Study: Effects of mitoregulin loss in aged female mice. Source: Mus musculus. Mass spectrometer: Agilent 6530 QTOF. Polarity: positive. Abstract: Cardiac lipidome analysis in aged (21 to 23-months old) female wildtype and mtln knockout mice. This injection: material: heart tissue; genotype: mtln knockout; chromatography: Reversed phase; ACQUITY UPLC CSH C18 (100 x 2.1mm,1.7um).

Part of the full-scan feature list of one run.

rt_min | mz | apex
3.09 | 358.364 | 3.2e3
3.09 | 516.424 | 2.9e3
3.09 | 657.760 | 2.1e3
3.11 | 280.263 | 2.8e3
3.11 | 673.771 | 1.8e3
3.12 | 504.830 | 7.5e3
3.12 | 1008.649 | 3.6e3
3.12 | 665.387 | 2.7e3
3.12 | 442.302 | 1.9e3
3.12 | 303.129 | 1.8e3
3.13 | 392.306 | 4.4e3
3.13 | 592.722 | 2.6e3
3.14 | 673.438 | 4.5e3
3.14 | 549.361 | 4.0e3
3.14 | 187.060 | 2.0e3
3.15 | 442.297 | 2.0e3
3.17 | 672.435 | 1.1e4
3.17 | 504.578 | 5.6e3
3.17 | 533.309 | 1.9e3
3.19 | 439.424 | 1.6e4
3.19 | 390.277 | 3.5e3
3.20 | 453.441 | 1.2e4
3.20 | 659.407 | 4.2e3
3.20 | 446.315 | 2.1e3
3.21 | 484.363 | 3.7e3
3.23 | 228.195 | 1.5e4
3.24 | 226.180 | 5.7e3
3.24 | 452.391 | 2.2e3
3.25 | 780.976 | 3.6e3
3.26 | 524.372 | 2.7e4
3.26 | 440.371 | 3.1e3
3.26 | 317.145 | 2.6e3
3.27 | 527.474 | 2.1e3
3.27 | 446.305 | 2.0e3
3.28 | 225.207 | 1.9e3
3.30 | 716.356 | 8.7e3
3.31 | 496.416 | 2.0e3
3.33 | 222.114 | 9.1e3
3.34 | 198.149 | 7.2e3
3.36 | 200.164 | 1.6e4
